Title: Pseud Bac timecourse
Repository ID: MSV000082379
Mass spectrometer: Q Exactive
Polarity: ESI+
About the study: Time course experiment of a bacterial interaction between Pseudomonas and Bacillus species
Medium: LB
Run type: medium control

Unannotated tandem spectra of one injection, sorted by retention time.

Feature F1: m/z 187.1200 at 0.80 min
dominant (above 50% of base peak)	187.1230
intermediate (15-50%)	88.0217
minor (below 15%)	83.0858 / 90.9477 / 94.0235 / 105.9351 / 116.9518 / 117.9596 / 118.9676 / 123.9456 / 128.9344 / 128.9516 / 131.1000 / 134.9624 / 136.9526 / 143.1151 / 146.9620 / 163.9400 / 181.9507

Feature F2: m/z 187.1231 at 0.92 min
dominant (above 50% of base peak)	187.1231
minor (below 15%)	80.0045 / 88.0216 / 90.9478 / 116.9516 / 118.9677 / 123.9450 / 128.9505 / 163.9405 / 175.8278 / 181.9507

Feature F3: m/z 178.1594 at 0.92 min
dominant (above 50% of base peak)	178.1593
intermediate (15-50%)	119.0494
minor (below 15%)	79.0635 / 88.0218 / 89.9640 / 91.0544 / 115.8526 / 131.9744 / 149.9860 / 172.9540

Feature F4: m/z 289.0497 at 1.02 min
dominant (above 50% of base peak)	261.0549
intermediate (15-50%)	279.0654
minor (below 15%)	174.0228 / 192.0334 / 215.0498 / 217.0651 / 220.0286 / 243.0447

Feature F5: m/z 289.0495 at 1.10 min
dominant (above 50% of base peak)	261.0548
intermediate (15-50%)	279.0653
minor (below 15%)	84.9600 / 174.0229 / 192.0332 / 215.0495 / 217.0657 / 222.0443 / 235.0755 / 243.0439

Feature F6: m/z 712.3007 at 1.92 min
dominant (above 50% of base peak)	712.3046
intermediate (15-50%)	215.1391 / 609.2717 / 668.3038
minor (below 15%)	84.9384 / 229.1538 / 328.2239 / 335.3378 / 385.2478 / 441.1829 / 460.1829 / 583.5981 / 584.2423

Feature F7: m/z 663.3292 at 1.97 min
dominant (above 50% of base peak)	215.1394
intermediate (15-50%)	279.0910 / 385.2447
minor (below 15%)	86.0966 / 127.0867 / 155.0817 / 169.1336 / 204.0440 / 272.1604

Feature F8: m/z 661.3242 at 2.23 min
dominant (above 50% of base peak)	191.0815 / 356.1278
intermediate (15-50%)	169.1336 / 181.0975 / 207.1009 / 233.1322 / 292.1294 / 441.2168
minor (below 15%)	86.0965 / 163.0867 / 209.0922 / 245.0955 / 261.1266 / 298.1758 / 310.1392 / 374.1370 / 377.2185 / 435.2271 / 469.2127 / 487.2218 / 526.2318 / 661.3165

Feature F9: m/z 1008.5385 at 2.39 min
dominant (above 50% of base peak)	518.2589
intermediate (15-50%)	419.1898 / 513.2702
minor (below 15%)	306.1058 / 373.1844

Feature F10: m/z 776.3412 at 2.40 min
dominant (above 50% of base peak)	203.1028 / 340.1506 / 411.1877
intermediate (15-50%)	136.0757 / 197.1286 / 225.1235 / 383.1928
minor (below 15%)	86.0966 / 88.0396 / 366.1665 / 546.2543 / 574.2518

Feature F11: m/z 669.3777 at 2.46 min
dominant (above 50% of base peak)	212.1031 / 229.1550
intermediate (15-50%)	213.1072 / 230.1581 / 440.2516 / 441.1977 / 441.2468 / 540.2680 / 651.3026
minor (below 15%)	86.0965 / 166.0746 / 167.0815 / 173.0533 / 184.1080 / 195.0768 / 201.1227 / 202.1274 / 440.2014 / 552.2229 / 570.2434

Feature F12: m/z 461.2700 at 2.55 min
dominant (above 50% of base peak)	461.2737
intermediate (15-50%)	348.1905 / 364.2212
minor (below 15%)	113.9445 / 138.0525 / 154.0842 / 157.0971 / 176.0589 / 208.0207 / 233.1258 / 251.1356 / 318.2148 / 433.2806
